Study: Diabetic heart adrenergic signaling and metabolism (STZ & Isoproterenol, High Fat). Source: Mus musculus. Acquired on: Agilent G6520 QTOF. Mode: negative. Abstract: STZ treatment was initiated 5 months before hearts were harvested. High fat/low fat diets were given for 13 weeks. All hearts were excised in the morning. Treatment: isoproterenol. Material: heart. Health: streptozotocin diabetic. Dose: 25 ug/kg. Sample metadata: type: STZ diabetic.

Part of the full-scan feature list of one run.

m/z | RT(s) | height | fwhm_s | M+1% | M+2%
679.202 | 1612 | 1.8e3 | 7 | - | -
402.998 | 1612 | 1.0e3 | 15 | - | -
589.254 | 1613 | 1.5e3 | 13 | - | -
393.016 | 1613 | 1.3e3 | 9 | - | -
176.037 | 1613 | 1.1e3 | 24 | - | -
428.991 | 1613 | 1.0e3 | 12 | - | -
509.117 | 1613 | 1.0e3 | 7 | - | -
566.259 | 1613 | 9.9e2 | 16 | - | -
563.094 | 1613 | 9.9e2 | 9 | - | -
681.194 | 1613 | 9.6e2 | 6 | - | -
338.881 | 1613 | 8.3e2 | 17 | - | -
563.235 | 1614 | 1.2e3 | 16 | - | -
563.241 | 1615 | 1.6e3 | 16 | - | -
260.909 | 1615 | 8.8e2 | 41 | - | -
611.295 | 1616 | 2.6e3 | 11 | 46 | -
171.129 | 1616 | 2.1e3 | 14 | - | -
449.276 | 1616 | 1.1e3 | 26 | - | -
591.276 | 1617 | 3.3e3 | 16 | 29 | -
399.037 | 1617 | 3.0e3 | 14 | 31 | 49
280.974 | 1617 | 1.4e3 | 14 | - | -
592.290 | 1617 | 1.2e3 | 18 | - | -
346.055 | 1617 | 8.7e2 | 5 | - | -
194.904 | 1618 | 1.9e3 | 7 | - | -
565.255 | 1619 | 2.7e3 | 16 | - | -
345.054 | 1620 | 2.2e3 | 5 | - | -
330.965 | 1620 | 1.6e3 | 13 | - | -
1123.519 | 1620 | 9.9e2 | 16 | - | -
174.051 | 1620 | 9.1e2 | 68 | - | -
629.330 | 1620 | 8.5e2 | 17 | 58 | -
275.091 | 1621 | 8.2e2 | 20 | - | -
444.960 | 1622 | 1.2e3 | 9 | - | -
248.963 | 1623 | 4.6e3 | 36 | - | -
567.268 | 1623 | 3.3e3 | 11 | 34 | 13
380.963 | 1623 | 2.3e3 | 7 | - | -
247.031 | 1623 | 8.3e2 | 19 | - | -
257.914 | 1624 | 1.8e3 | 71 | - | -
430.958 | 1625 | 3.3e3 | 8 | - | -
494.953 | 1625 | 1.8e3 | 10 | - | -
959.944 | 1625 | 1.1e3 | 44 | - | -
866.535 | 1625 | 8.4e2 | 15 | - | -
667.300 | 1626 | 1.3e3 | 12 | - | -
998.457 | 1626 | 1.0e3 | 8 | - | -
480.954 | 1627 | 2.1e3 | 11 | - | -
325.014 | 1627 | 1.1e3 | 11 | - | -
544.948 | 1627 | 1.1e3 | 9 | - | -
423.027 | 1627 | 1.1e3 | 12 | 41 | -
617.286 | 1628 | 3.3e3 | 12 | 39 | -
593.286 | 1628 | 2.3e3 | 26 | 39 | -
380.960 | 1628 | 1.2e3 | 33 | - | -
199.161 | 1628 | 1.1e3 | 12 | - | -
1123.392 | 1628 | 9.8e2 | 17 | - | -
171.093 | 1628 | 8.0e2 | 12 | - | -
938.971 | 1629 | 9.6e2 | 80 | - | -
530.948 | 1630 | 1.1e3 | 10 | - | -
530.952 | 1631 | 1.2e3 | 10 | - | -
605.292 | 1631 | 8.7e2 | 15 | - | -
213.176 | 1631 | 8.6e2 | 8 | - | -
302.914 | 1632 | 8.2e2 | 34 | - | -
331.249 | 1632 | 8.2e2 | 11 | - | -
520.094 | 1634 | 4.4e3 | 22 | - | -
433.266 | 1634 | 2.1e3 | 9 | 37 | -
461.249 | 1634 | 1.9e3 | 11 | - | -
297.140 | 1634 | 1.3e3 | 9 | - | -
277.205 | 1634 | 1.1e3 | 21 | - | -
383.052 | 1634 | 8.7e2 | 15 | - | -
247.036 | 1634 | 8.3e2 | 18 | - | -
227.192 | 1635 | 3.9e3 | 9 | - | -
309.160 | 1635 | 1.6e3 | 8 | - | -
171.130 | 1635 | 9.0e2 | 15 | - | -
385.051 | 1636 | 8.3e2 | 10 | - | -
353.187 | 1636 | 8.1e2 | 7 | - | -
639.323 | 1637 | 2.1e3 | 13 | 35 | -
523.086 | 1637 | 1.1e3 | 18 | - | -
522.092 | 1637 | 1.9e3 | 19 | - | -
303.220 | 1638 | 1.9e3 | 16 | 21 | -
462.246 | 1638 | 1.1e3 | 15 | - | -
565.042 | 1638 | 1.0e3 | 19 | 43 | -
311.155 | 1639 | 4.4e3 | 8 | - | -
327.219 | 1639 | 3.4e3 | 15 | 29 | -
563.042 | 1639 | 8.1e2 | 18 | - | -
241.206 | 1640 | 3.0e3 | 12 | - | -
467.110 | 1640 | 2.3e3 | 19 | - | -
329.237 | 1640 | 1.3e3 | 16 | - | -
349.192 | 1640 | 8.2e2 | 10 | - | -
359.104 | 1641 | 2.7e3 | 16 | 32 | -
517.120 | 1642 | 8.7e2 | 5 | - | -
582.057 | 1642 | 8.3e2 | 16 | - | -
959.939 | 1642 | 8.2e2 | 6 | - | -
599.298 | 1643 | 1.8e3 | 16 | - | -
828.965 | 1643 | 1.6e3 | 290 | - | -
337.193 | 1643 | 1.6e3 | 8 | - | -
307.183 | 1643 | 1.5e3 | 11 | - | -
569.077 | 1643 | 8.5e2 | 18 | - | -
409.221 | 1644 | 2.9e3 | 15 | 22 | -
628.307 | 1644 | 1.3e3 | 10 | 38 | -
146.021 | 1644 | 8.3e2 | 26 | - | -
543.082 | 1645 | 4.3e3 | 18 | 41 | 39
524.263 | 1645 | 2.2e3 | 13 | 33 | -
427.123 | 1645 | 2.0e3 | 17 | 31 | 21
487.264 | 1645 | 1.2e3 | 27 | - | -
